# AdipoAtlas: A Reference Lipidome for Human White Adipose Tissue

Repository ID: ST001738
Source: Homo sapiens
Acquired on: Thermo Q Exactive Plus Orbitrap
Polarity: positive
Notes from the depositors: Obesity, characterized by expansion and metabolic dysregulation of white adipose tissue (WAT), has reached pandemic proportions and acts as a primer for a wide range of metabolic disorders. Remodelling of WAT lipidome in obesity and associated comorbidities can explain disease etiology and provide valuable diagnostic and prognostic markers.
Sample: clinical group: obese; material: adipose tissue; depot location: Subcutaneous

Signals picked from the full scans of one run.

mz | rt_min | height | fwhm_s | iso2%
546.353 | 8.58 | 3.2e6 | 10 | 6
364.342 | 8.58 | 1.2e6 | 9 | -
223.096 | 8.59 | 6.4e5 | 14 | -
354.269 | 8.61 | 1.8e6 | 10 | -
103.956 | 8.61 | 1.2e6 | 5 | -
421.253 | 8.61 | 9.0e5 | 7 | -
461.186 | 8.61 | 5.8e5 | 15 | -
393.199 | 8.61 | 2.3e6 | 13 | -
387.182 | 8.61 | 1.4e6 | 14 | -
164.013 | 8.61 | 6.6e5 | 152 | -
102.092 | 8.63 | 2.9e6 | 17 | -
114.092 | 8.64 | 1.1e6 | 8 | -
282.279 | 8.66 | 2.4e6 | 11 | -
303.289 | 8.68 | 1.6e6 | 9 | 9
149.023 | 8.68 | 1.5e6 | 19 | -
320.316 | 8.68 | 1.2e6 | 9 | -
308.295 | 8.68 | 5.9e5 | 9 | -
506.457 | 8.68 | 3.5e6 | 10 | -
104.107 | 8.68 | 1.0e6 | 17 | -
125.986 | 8.70 | 1.2e6 | 18 | -
226.951 | 8.71 | 9.2e5 | 5 | -
507.460 | 8.72 | 1.2e6 | 10 | -
114.092 | 8.72 | 1.2e6 | 5 | -
105.954 | 8.72 | 6.5e5 | 60 | -
149.023 | 8.73 | 1.4e6 | 7 | -
758.483 | 8.73 | 1.1e6 | 8 | 15
104.107 | 8.74 | 1.1e6 | 10 | -
386.326 | 8.74 | 2.7e6 | 10 | 3
363.253 | 8.74 | 7.5e5 | 21 | -
141.000 | 8.75 | 3.8e6 | 7 | -
214.084 | 8.75 | 9.9e5 | 9 | -
159.030 | 8.75 | 6.8e5 | 8 | -
214.095 | 8.77 | 9.3e5 | 9 | -
102.092 | 8.80 | 2.4e6 | 4 | -
114.092 | 8.80 | 1.1e6 | 7 | -
141.000 | 8.81 | 3.5e6 | 6 | -
357.300 | 8.81 | 2.1e6 | 9 | -
226.951 | 8.81 | 1.3e6 | 7 | -
223.096 | 8.81 | 6.8e5 | 20 | -
339.289 | 8.81 | 6.2e5 | 8 | -
228.196 | 8.82 | 1.4e6 | 9 | -
380.285 | 8.84 | 4.1e6 | 10 | 6
395.256 | 8.84 | 1.8e6 | 12 | -
374.326 | 8.84 | 1.8e6 | 9 | -
408.308 | 8.84 | 6.3e5 | 10 | -
358.303 | 8.84 | 5.7e5 | 9 | -
102.092 | 8.86 | 3.2e6 | 3 | -
149.023 | 8.87 | 1.4e6 | 8 | -
141.000 | 8.90 | 3.3e6 | 4 | -
102.092 | 8.93 | 2.7e6 | 6 | -
114.092 | 8.93 | 1.2e6 | 7 | -
101.080 | 8.94 | 5.7e5 | 33 | -
226.951 | 8.95 | 1.5e6 | 5 | -
141.000 | 8.97 | 3.2e6 | 2 | -
214.095 | 8.97 | 9.3e5 | 6 | -
164.921 | 8.98 | 7.2e5 | 145 | -
149.023 | 8.99 | 1.3e6 | 4 | -
214.084 | 8.99 | 1.1e6 | 24 | -
102.092 | 9.00 | 2.3e6 | 2 | -
226.951 | 9.02 | 1.7e6 | 3 | -
125.986 | 9.03 | 1.2e6 | 4 | -
540.426 | 9.04 | 9.5e5 | 10 | -
220.935 | 9.04 | 8.5e5 | 24 | -
100.076 | 9.05 | 5.8e6 | 8 | -
102.092 | 9.05 | 2.6e6 | 5 | -
226.951 | 9.05 | 1.8e6 | 13 | -
114.092 | 9.05 | 1.3e6 | 5 | -
214.095 | 9.06 | 9.5e5 | 17 | -
164.013 | 9.06 | 6.8e5 | 49 | -
141.000 | 9.06 | 3.7e6 | 6 | -
164.921 | 9.06 | 7.4e5 | 5 | -
102.092 | 9.09 | 3.1e6 | 4 | -
125.986 | 9.10 | 1.3e6 | 4 | -
219.174 | 9.12 | 7.8e5 | 13 | -
494.405 | 9.12 | 7.1e5 | 9 | -
117.019 | 9.15 | 1.4e6 | 4 | -
214.085 | 9.16 | 9.5e5 | 19 | -
379.224 | 9.18 | 7.9e5 | 7 | 9
341.269 | 9.19 | 4.9e6 | 8 | -
363.250 | 9.19 | 3.5e6 | 8 | 3
229.143 | 9.19 | 1.4e6 | 9 | -
102.092 | 9.19 | 3.2e6 | 5 | -
117.018 | 9.19 | 1.5e6 | 5 | -
114.092 | 9.19 | 1.2e6 | 8 | -
450.379 | 9.19 | 8.5e5 | 10 | -
158.154 | 9.19 | 7.1e5 | 156 | -
149.023 | 9.20 | 1.4e6 | 4 | -
214.084 | 9.22 | 8.7e5 | 4 | -
223.096 | 9.23 | 7.1e5 | 16 | -
214.095 | 9.25 | 1.1e6 | 6 | -
141.000 | 9.26 | 4.0e6 | 16 | -
468.441 | 9.27 | 8.0e5 | 10 | 10
102.092 | 9.28 | 3.0e6 | 6 | -
149.023 | 9.29 | 1.4e6 | 5 | -
420.324 | 9.30 | 3.9e6 | 12 | 5
118.065 | 9.30 | 2.7e6 | 48 | -
125.986 | 9.30 | 1.2e6 | 6 | -
382.354 | 9.30 | 9.5e5 | 5 | -
223.096 | 9.30 | 7.2e5 | 7 | -
382.351 | 9.30 | 6.3e5 | 4 | -
334.310 | 9.31 | 1.4e6 | 12 | -
383.366 | 9.32 | 6.8e5 | 7 | -
114.092 | 9.32 | 1.3e6 | 10 | -
763.728 | 9.32 | 1.1e6 | 5 | 12
785.710 | 9.33 | 2.7e6 | 7 | 16
226.180 | 9.33 | 1.4e6 | 9 | -
149.023 | 9.33 | 1.3e6 | 2 | -
266.284 | 9.34 | 1.4e6 | 9 | -
213.185 | 9.34 | 9.4e5 | 9 | -
789.669 | 9.34 | 7.3e5 | 7 | -
116.107 | 9.34 | 6.0e5 | 8 | -
244.191 | 9.35 | 4.3e6 | 9 | -
424.282 | 9.35 | 1.4e6 | 11 | -
364.357 | 9.35 | 1.3e6 | 9 | -
374.326 | 9.35 | 9.4e5 | 9 | -
250.178 | 9.35 | 7.0e5 | 10 | -
408.308 | 9.36 | 3.9e6 | 9 | -
270.243 | 9.36 | 1.1e6 | 9 | -
102.092 | 9.38 | 3.0e6 | 6 | -
211.169 | 9.38 | 6.0e5 | 9 | -
214.095 | 9.40 | 1.1e6 | 6 | -
508.376 | 9.40 | 6.6e5 | 19 | -
468.357 | 9.41 | 4.0e6 | 8 | -
446.376 | 9.41 | 1.2e6 | 11 | -
445.368 | 9.41 | 7.4e5 | 7 | -
464.410 | 9.42 | 1.2e6 | 8 | -
159.011 | 9.43 | 1.1e6 | 59 | -
114.092 | 9.44 | 1.2e6 | 6 | -
469.366 | 9.45 | 3.7e6 | 9 | 5
485.339 | 9.45 | 2.3e6 | 9 | 8
149.023 | 9.45 | 1.4e6 | 8 | -
226.951 | 9.46 | 1.9e6 | 13 | -
125.986 | 9.46 | 1.3e6 | 9 | -
459.344 | 9.46 | 7.1e5 | 15 | -
484.331 | 9.46 | 5.9e5 | 10 | -
214.095 | 9.47 | 1.0e6 | 7 | -
103.956 | 9.48 | 1.5e6 | 95 | -
141.000 | 9.49 | 3.9e6 | 5 | -
214.084 | 9.49 | 1.1e6 | 16 | -
149.023 | 9.51 | 1.4e6 | 4 | -
102.092 | 9.53 | 2.9e6 | 10 | -
100.076 | 9.54 | 5.8e6 | 3 | -
288.922 | 9.54 | 1.5e6 | 71 | -
114.092 | 9.54 | 1.2e6 | 8 | -
270.279 | 9.55 | 1.1e6 | 9 | -
141.000 | 9.56 | 3.5e6 | 6 | -
223.133 | 9.56 | 1.9e6 | 9 | -
214.084 | 9.56 | 9.3e5 | 7 | -
226.951 | 9.58 | 2.0e6 | 7 | -
149.023 | 9.58 | 1.4e6 | 4 | -
220.935 | 9.58 | 1.0e6 | 52 | -
100.076 | 9.59 | 5.8e6 | 8 | -
146.980 | 9.59 | 4.6e6 | 48 | -
214.095 | 9.59 | 9.8e5 | 9 | -
214.085 | 9.59 | 8.7e5 | 9 | -
102.092 | 9.60 | 3.8e6 | 7 | -
164.921 | 9.60 | 6.7e5 | 5 | -
379.318 | 9.62 | 8.9e5 | 9 | -
619.755 | 9.63 | 7.1e5 | 12 | -
214.095 | 9.65 | 1.0e6 | 6 | -
620.089 | 9.65 | 7.2e5 | 13 | -
605.079 | 9.66 | 9.3e5 | 12 | -
214.085 | 9.67 | 8.9e5 | 3 | -
105.954 | 9.67 | 6.5e5 | 20 | -
164.921 | 9.68 | 7.5e5 | 13 | -
216.923 | 9.69 | 6.8e5 | 78 | -
101.080 | 9.70 | 5.9e5 | 52 | -
125.986 | 9.72 | 1.2e6 | 13 | -
214.095 | 9.73 | 9.5e5 | 4 | -
605.414 | 9.74 | 7.1e5 | 16 | -
214.084 | 9.76 | 1.1e6 | 18 | -
590.404 | 9.77 | 8.3e5 | 16 | -
102.092 | 9.79 | 3.7e6 | 6 | -
114.092 | 9.79 | 1.2e6 | 8 | -
328.321 | 9.80 | 1.6e6 | 10 | -
149.023 | 9.80 | 1.4e6 | 13 | -
503.371 | 9.80 | 7.0e5 | 12 | -
350.303 | 9.80 | 6.1e5 | 8 | -
431.313 | 9.82 | 1.3e6 | 15 | 5
575.729 | 9.86 | 8.2e5 | 13 | -
114.092 | 9.87 | 1.1e6 | 4 | -
125.986 | 9.89 | 1.1e6 | 8 | -
214.095 | 9.91 | 1.1e6 | 10 | -
223.096 | 9.92 | 7.0e5 | 38 | -
223.133 | 9.92 | 6.9e5 | 10 | -
118.065 | 9.94 | 2.4e6 | 27 | -
339.287 | 9.94 | 1.5e6 | 9 | -
214.085 | 9.94 | 8.9e5 | 4 | -
453.295 | 9.95 | 9.3e5 | 5 | -
832.562 | 9.95 | 6.1e5 | 16 | -
511.328 | 9.95 | 9.8e5 | 7 | -
102.092 | 9.96 | 3.0e6 | 10 | -
159.011 | 9.99 | 1.2e6 | 46 | -
214.085 | 9.99 | 1.2e6 | 16 | -
363.182 | 9.99 | 7.1e5 | 7 | -
164.921 | 10.00 | 8.5e5 | 13 | -
125.986 | 10.01 | 1.6e6 | 10 | -
431.169 | 10.01 | 9.9e5 | 8 | -
810.549 | 10.01 | 8.6e5 | 14 | -
158.964 | 10.01 | 7.7e5 | 16 | -
